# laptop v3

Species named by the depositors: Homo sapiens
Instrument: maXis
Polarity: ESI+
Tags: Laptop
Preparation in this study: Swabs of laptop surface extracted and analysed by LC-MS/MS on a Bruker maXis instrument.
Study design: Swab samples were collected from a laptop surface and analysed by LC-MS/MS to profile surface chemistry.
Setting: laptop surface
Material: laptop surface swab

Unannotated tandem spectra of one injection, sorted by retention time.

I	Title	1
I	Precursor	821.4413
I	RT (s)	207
mz	rel. int.
215.1405	999
437.2028	674
169.1327	568
272.1622	381
205.0476	367
271.0965	268
315.2019	268
173.0946	246
175.0700	244
338.1344	239
346.1200	231
151.0374	224
151.0748	212
174.0691	212

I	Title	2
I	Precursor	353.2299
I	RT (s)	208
mz	rel. int.
353.2294	999
351.1755	586
335.2164	294
336.2095	175
112.1077	152
105.0739	142
121.0677	135
183.1245	135
146.0996	128
147.0819	128
185.1238	128
56.8967	126
161.1107	126
193.0334	126

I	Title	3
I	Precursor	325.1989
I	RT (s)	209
mz	rel. int.
325.1974	999
119.0828	245
179.1292	188
140.0445	156
181.0448	147
97.9686	107
243.0242	105
110.9707	98
323.1897	98
77.0317	96
227.0747	96
234.0855	96
159.0779	94
122.0389	92

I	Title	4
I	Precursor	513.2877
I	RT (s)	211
mz	rel. int.
245.1129	999
181.0498	468
120.0816	280
342.1786	237
171.1456	221
217.1329	209
455.2693	187
473.2923	163
151.0350	162
246.1178	155
358.2139	143
182.0517	137
218.1365	136
325.1004	135

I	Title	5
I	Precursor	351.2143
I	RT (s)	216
mz	rel. int.
351.2137	999
333.2008	188
349.2002	146
251.1266	93
134.0577	70
189.0784	67
294.1787	64
179.1079	62
277.1360	61
161.0552	60
306.8640	60
98.9531	58
105.0698	58
141.0747	58

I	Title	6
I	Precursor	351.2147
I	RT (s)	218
mz	rel. int.
351.2142	999
235.0924	290
349.1947	212
277.1064	140
348.8369	118
143.0893	116
99.0521	112
116.9658	112
221.1156	112
295.1736	112
159.0703	108
235.1241	108
91.0531	106
118.8420	106

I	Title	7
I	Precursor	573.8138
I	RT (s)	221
mz	rel. int.
474.7433	999
475.2489	606
426.2176	288
184.0739	236
199.1429	204
305.1335	202
171.1493	186
172.1483	137
475.7444	132
197.1299	123
351.2077	119
344.1808	115
366.1429	109
155.1055	85

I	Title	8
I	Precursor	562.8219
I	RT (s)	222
mz	rel. int.
199.1422	999
344.1810	999
199.1068	993
217.1314	961
227.1019	918
323.1447	873
456.2682	804
245.1279	798
326.1714	779
337.1039	766
171.1472	729
486.2700	716
295.1535	698
555.3495	641

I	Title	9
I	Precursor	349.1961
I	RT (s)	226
mz	rel. int.
349.1973	999
144.0650	179
199.0357	157
333.1881	152
175.0675	130
109.0289	114
147.0794	107
173.0608	105
179.1080	101
98.9770	99
229.1176	99
169.1023	98
202.0628	96
248.0825	96

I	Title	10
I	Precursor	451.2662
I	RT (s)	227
mz	rel. int.
451.2670	999
449.2491	303
435.2699	199
436.2828	158
433.2581	136
349.1501	108
407.2456	95
433.2179	95
393.2272	94
137.0605	86
428.9717	86
149.1365	82
218.0691	82
318.1862	80

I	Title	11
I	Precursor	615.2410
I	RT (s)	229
mz	rel. int.
615.2425	999
613.3588	158
167.0694	143
441.1545	121
181.0826	100
168.0728	95
137.0581	93
331.1294	90
248.0855	81
335.0926	80
573.3010	75
335.1803	72
581.3273	71
209.0780	70

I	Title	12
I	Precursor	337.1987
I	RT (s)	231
mz	rel. int.
337.1956	999
335.1820	204
172.0417	103
115.0535	99
177.9891	95
207.0992	88
97.0672	86
175.1225	86
181.0850	84
123.9861	82
134.1059	82
181.0449	82
193.1203	82
201.0885	82

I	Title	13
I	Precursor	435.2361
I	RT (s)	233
mz	rel. int.
435.2348	999
419.2403	271
165.1000	262
417.2152	221
119.0826	209
291.1925	192
295.1555	186
420.2600	186
165.0540	183
260.0265	183
198.0631	177
152.0864	174
176.1212	174
363.2218	174

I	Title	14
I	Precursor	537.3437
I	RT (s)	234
mz	rel. int.
535.3281	999
535.2927	859
519.3245	295
131.0511	276
205.0633	273
153.0714	270
235.1423	266
265.0883	263
297.1541	257
517.2736	241
163.0726	222
267.1557	219
369.9517	212
437.2470	209

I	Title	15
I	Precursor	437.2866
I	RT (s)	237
mz	rel. int.
437.2857	999
435.2387	531
161.0576	103
327.0895	103
419.2793	97
157.0952	83
244.0615	83
229.1467	73
118.9655	70
123.0778	70
131.0472	67
208.1278	66
174.7832	65
197.0877	65

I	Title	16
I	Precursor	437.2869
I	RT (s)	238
mz	rel. int.
437.2855	999
435.2347	398
435.2683	333
419.2722	209
420.2719	153
377.2297	109
149.0585	100
326.1084	85
173.1467	84
201.0969	81
279.1489	77
168.0718	76
95.0560	75
245.7979	75

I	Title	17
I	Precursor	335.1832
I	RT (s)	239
mz	rel. int.
335.1809	999
151.0377	133
178.1219	79
185.0913	79
333.1555	72
326.1123	71
219.0949	70
78.0904	67
137.0627	67
159.0477	67
166.0698	67
105.0740	66
217.1156	66
210.0572	64

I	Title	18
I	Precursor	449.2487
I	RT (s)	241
mz	rel. int.
449.2488	999
153.0541	376
433.2582	310
350.2046	269
447.2668	261
393.2206	220
109.1005	214
299.0833	214
431.2390	203
335.1909	182
228.1214	177
171.1014	174
112.0655	171
98.0748	168

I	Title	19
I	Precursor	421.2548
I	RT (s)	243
mz	rel. int.
421.2549	999
419.2396	490
145.0693	211
286.0745	157
203.0698	139
287.0675	139
67.9982	137
167.0704	132
249.1385	130
317.7281	128
96.9457	125
204.1707	125
145.0989	123
378.2236	123

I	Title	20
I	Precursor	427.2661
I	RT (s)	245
mz	rel. int.
427.2637	999
425.2225	341
109.0652	309
156.0948	305
285.1303	218
221.0374	214
235.1207	207
380.2372	207
209.1157	203
425.2739	200
179.0385	196
238.0231	196
95.0482	193
103.0495	193

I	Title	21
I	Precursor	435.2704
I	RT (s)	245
mz	rel. int.
435.2694	999
251.1261	193
417.2683	145
433.2505	144
377.2293	105
321.1719	97
209.1128	90
418.2716	87
336.1928	72
419.2756	69
150.0457	66
297.0852	66
233.0742	64
261.1562	64

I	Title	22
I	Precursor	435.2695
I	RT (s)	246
mz	rel. int.
435.2698	999
433.2608	157
433.2284	136
417.2594	127
335.1800	124
419.2751	86
317.1651	59
147.0479	57
121.0960	53
48.9657	51
150.1164	48
275.1366	48
155.1621	46
287.1586	46

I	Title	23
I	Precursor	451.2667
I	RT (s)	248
mz	rel. int.
335.1830	999
451.2639	963
449.2533	533
309.1685	426
433.2535	317
336.1844	281
251.1233	241
349.1990	236
107.0830	211
167.1093	211
317.1873	211
291.1538	190
207.1035	177
252.1358	164

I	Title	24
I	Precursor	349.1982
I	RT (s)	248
mz	rel. int.
349.1986	999
164.0670	176
46.9635	122
151.9371	109
178.9004	109
287.1219	109
347.1901	109
333.2138	105
96.9322	100
176.1372	98
157.0629	96
183.1192	96
122.0399	94
172.0810	94

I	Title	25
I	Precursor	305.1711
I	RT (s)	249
mz	rel. int.
305.1747	999
137.0617	915
211.0819	588
103.0800	560
178.0559	560
124.0506	532
207.0866	532
151.0812	523
180.0861	523
109.0260	514
294.8045	504
132.0579	495
148.0362	495
223.1549	486

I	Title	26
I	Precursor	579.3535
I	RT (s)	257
mz	rel. int.
579.3483	999
577.3337	644
463.2693	331
465.2795	292
107.0830	239
149.0992	228
267.1511	228
321.1694	226
377.2388	226
561.3411	221
391.2398	182
563.3568	182
523.3171	180
191.1026	175

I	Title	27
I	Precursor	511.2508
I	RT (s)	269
mz	rel. int.
511.2490	999
435.2758	172
509.3149	150
143.1062	137
143.0800	127
149.0928	127
127.1167	122
279.1128	102
509.2324	102
177.1258	93
335.2210	93
397.2046	93
317.2419	92
393.2331	92

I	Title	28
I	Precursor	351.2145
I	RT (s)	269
mz	rel. int.
351.2104	999
349.2029	561
135.0773	289
128.9887	209
223.0715	202
109.0986	186
199.9991	183
207.0594	183
238.1217	183
171.1303	179
49.0103	176
152.0744	176
291.1557	173
171.0341	166

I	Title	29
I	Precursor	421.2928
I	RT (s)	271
mz	rel. int.
419.2429	999
375.2110	743
361.2382	688
175.1042	647
404.2664	616
193.1165	600
379.1180	575
281.1172	551
199.1226	456
238.1645	456
391.2190	448
418.2997	448
282.0835	440
115.0191	432

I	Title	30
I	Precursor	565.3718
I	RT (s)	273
mz	rel. int.
565.3694	999
563.3613	972
449.2859	157
547.3522	151
363.2118	127
293.1323	120
562.3424	118
421.2513	117
505.3141	115
563.4337	110
365.2340	95
363.2550	90
545.3510	90
265.1410	83

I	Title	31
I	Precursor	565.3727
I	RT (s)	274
mz	rel. int.
565.3664	999
563.3582	538
447.2687	127
449.2788	121
421.2477	95
251.1236	86
305.1657	82
193.1163	78
363.2077	78
325.1795	75
547.3530	75
163.0753	71
361.1587	68
563.2614	68

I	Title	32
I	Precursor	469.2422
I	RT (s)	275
mz	rel. int.
469.2392	999
107.0852	211
381.1073	167
233.0861	145
467.2666	135
133.1102	124
265.1503	124
225.1316	118
247.1690	118
225.1107	116
109.1048	108
97.0988	105
103.0518	103
158.1065	101

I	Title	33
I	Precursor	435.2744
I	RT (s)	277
mz	rel. int.
435.2710	999
433.2562	165
123.0464	80
205.1129	68
333.1967	68
417.2457	63
377.2212	61
159.1132	59
289.1643	57
109.0594	55
250.1823	54
237.1410	53
318.1850	53
345.2000	53

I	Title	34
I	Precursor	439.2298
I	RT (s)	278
mz	rel. int.
439.2303	999
436.2771	257
437.2550	257
109.0986	203
437.2689	197
195.0638	189
291.1285	173
169.0815	167
177.0258	167
188.1146	167
403.2110	167
128.0622	165
245.0880	159
272.8693	157

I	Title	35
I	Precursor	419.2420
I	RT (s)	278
mz	rel. int.
419.2386	999
417.2221	163
211.0876	88
109.1048	86
233.1120	74
123.0515	70
293.1779	69
146.1117	68
305.1718	66
175.1148	65
249.1264	62
347.1419	62
119.0850	59
189.0621	58

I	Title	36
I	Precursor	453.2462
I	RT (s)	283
mz	rel. int.
453.2464	999
451.2610	292
117.0282	216
123.0777	198
105.0678	166
391.2371	162
91.0570	151
335.1730	149
210.0486	146
221.1630	146
167.9844	140
198.1389	137
337.9088	137
171.0860	135

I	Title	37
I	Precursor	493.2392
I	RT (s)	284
mz	rel. int.
493.2399	999
491.3024	145
491.2532	82
137.0930	77
147.0819	70
249.1063	66
490.2828	66
419.2779	54
131.8978	53
353.1807	51
167.0708	50
135.0851	48
60.0254	47
175.1095	46

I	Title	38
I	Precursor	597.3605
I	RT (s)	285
mz	rel. int.
597.3604	999
353.2306	391
595.3415	286
479.2747	174
211.0963	160
109.1000	153
595.2593	153
541.2876	144
228.1310	140
379.1906	139
405.2179	130
181.1219	119
409.2688	117
410.2582	117

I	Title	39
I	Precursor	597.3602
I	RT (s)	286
mz	rel. int.
597.3605	999
353.2269	144
107.0861	112
379.2090	107
579.3474	97
336.2121	78
409.2596	76
439.2356	74
305.1290	73
595.3469	65
351.2145	64
580.3676	60
291.1890	59
352.2143	56

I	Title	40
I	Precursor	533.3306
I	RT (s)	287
mz	rel. int.
531.2914	999
184.0724	985
531.3625	901
157.0881	529
128.0669	413
249.1470	413
514.2689	400
336.2193	381
291.1833	367
417.2504	367
193.1203	362
333.2052	362
394.2232	362
252.1268	344

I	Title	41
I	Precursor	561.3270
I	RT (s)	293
mz	rel. int.
559.3304	999
213.1123	806
227.1296	720
421.2567	479
279.1561	434
445.2518	420
171.1008	410
125.1034	355
193.1249	351
319.1920	351
195.1084	348
335.1844	334
363.2159	317
543.3438	317

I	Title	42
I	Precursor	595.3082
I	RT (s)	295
mz	rel. int.
595.3063	999
209.0849	438
407.2065	438
593.3323	330
223.0685	278
227.1328	273
123.0793	249
409.2204	236
366.1830	223
209.1059	220
291.1488	218
109.0970	212
592.3712	210
141.0913	207

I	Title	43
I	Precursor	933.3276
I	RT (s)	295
mz	rel. int.
933.3278	999
739.2606	207
155.1029	204
145.0623	195
177.0939	193
563.2299	182
556.2932	175
143.0727	170
447.2373	154
267.0986	143
740.2572	143
135.0750	136
119.0828	134
301.1733	134

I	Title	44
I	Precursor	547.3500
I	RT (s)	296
mz	rel. int.
547.3564	999
545.3464	232
387.2325	168
227.1272	154
449.2880	124
447.2712	115
193.1234	114
531.4036	104
545.4091	100
125.0985	99
388.2437	96
217.1412	87
342.2357	85
307.1491	83

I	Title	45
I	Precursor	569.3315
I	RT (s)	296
mz	rel. int.
569.3323	999
567.3510	421
409.2191	298
171.0968	169
107.0850	158
227.1223	149
335.1823	144
555.3214	136
195.1008	134
381.2278	132
567.2673	125
117.0798	120
353.2194	116
187.9782	114

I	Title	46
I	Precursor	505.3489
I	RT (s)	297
mz	rel. int.
505.3459	999
503.3308	917
503.3039	779
319.1841	159
171.1068	154
131.0863	146
333.2029	134
195.1016	124
503.4117	121
489.2618	118
265.1379	115
318.1754	113
502.2350	113
289.1437	112

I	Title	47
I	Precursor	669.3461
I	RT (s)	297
mz	rel. int.
669.3434	999
667.3351	535
607.3474	316
251.1344	273
267.1187	228
233.1100	213
365.1519	200
667.4305	198
319.1916	195
481.2258	191
227.0585	183
193.0858	176
199.1114	174
227.1245	174

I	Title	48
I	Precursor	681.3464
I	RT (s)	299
mz	rel. int.
681.3430	999
679.4359	328
493.2450	321
211.0698	202
184.0744	198
149.0927	167
119.0850	158
249.1190	154
351.1844	154
149.1291	152
349.1974	152
211.0926	148
679.3396	145
491.2649	139

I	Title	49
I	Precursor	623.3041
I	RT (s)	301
mz	rel. int.
623.3052	999
209.0802	388
437.2108	280
435.1961	166
436.1937	155
620.3833	138
620.3391	131
123.0792	126
621.3885	114
438.2122	95
171.1030	94
209.1131	91
249.1094	84
221.1470	81

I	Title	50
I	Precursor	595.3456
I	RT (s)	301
mz	rel. int.
409.2211	999
595.3409	989
211.0951	374
171.1031	246
437.2134	241
227.1264	189
593.3168	172
97.1026	171
593.3542	159
455.2125	156
351.2139	153
410.2193	143
107.0846	139
267.1003	136

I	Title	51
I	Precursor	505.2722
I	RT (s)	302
mz	rel. int.
317.1726	999
505.2746	751
503.3190	541
503.3252	507
105.0684	221
191.1028	190
277.1766	159
261.1083	152
318.1839	152
201.0886	148
502.2876	139
153.0887	132
353.2029	130
48.9490	127

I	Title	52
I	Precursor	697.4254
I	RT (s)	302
mz	rel. int.
697.4239	999
695.3974	403
695.3318	217
227.1204	156
439.2344	152
694.4083	152
679.4027	150
111.0798	148
535.3296	144
509.3178	140
447.2580	138
253.1944	134
694.4574	132
403.2543	122

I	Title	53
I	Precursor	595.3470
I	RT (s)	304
mz	rel. int.
595.3444	999
593.3301	309
377.1767	228
387.2004	203
593.3775	187
189.1250	181
421.2220	181
171.0887	175
422.2686	167
211.0952	165
409.2136	165
435.2270	155
349.1981	153
145.0680	150

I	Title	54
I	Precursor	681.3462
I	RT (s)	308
mz	rel. int.
681.3471	999
184.0732	301
493.2407	300
267.1210	282
227.1249	155
679.4315	142
679.3564	129
437.2096	117
123.0419	113
195.1033	110
131.0869	103
211.0963	103
305.1304	103
249.1438	97

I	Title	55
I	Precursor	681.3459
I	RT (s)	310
mz	rel. int.
681.3488	999
227.1230	371
679.4222	349
175.1098	310
365.1389	282
678.4276	280
437.2216	277
438.2093	266
679.3560	260
493.2391	249
366.1331	205
679.4030	205
369.2572	194
479.2611	185

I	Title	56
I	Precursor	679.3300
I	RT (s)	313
mz	rel. int.
679.3310	999
491.2266	236
129.0701	192
437.2054	190
233.1194	184
245.2237	167
676.3818	167
213.1363	160
677.3906	160
266.1072	154
171.1008	146
637.4025	146
659.4388	140
521.2906	138

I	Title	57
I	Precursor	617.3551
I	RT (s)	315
mz	rel. int.
227.1287	999
617.3618	745
171.0998	691
167.1068	558
153.0856	537
241.1434	529
415.2346	529
411.2363	475
615.3384	412
125.0964	391
97.1001	354
107.0883	341
412.2469	341
261.1407	329

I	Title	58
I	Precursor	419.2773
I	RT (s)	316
mz	rel. int.
419.2753	999
401.2599	138
417.2610	115
307.1880	87
286.7682	84
218.1512	81
120.0895	71
183.0707	71
228.1427	71
148.0698	70
189.9982	70
293.1642	70
199.0777	68
294.2171	68

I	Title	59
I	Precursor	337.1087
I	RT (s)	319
mz	rel. int.
337.1051	999
105.0328	218
179.0039	142
160.9920	96
253.0692	80
184.8075	70
147.9830	69
99.0205	66
290.2538	65
103.0577	64
121.0262	62
150.0592	62
165.0050	62
301.0725	62

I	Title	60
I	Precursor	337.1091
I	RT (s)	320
mz	rel. int.
337.1058	999
105.0304	156
160.9921	139
106.0468	130
179.0050	97
205.0232	88
136.0195	85
251.9590	85
93.0027	75
150.9046	71
227.0958	70
197.0099	68
107.0419	65
160.1104	65
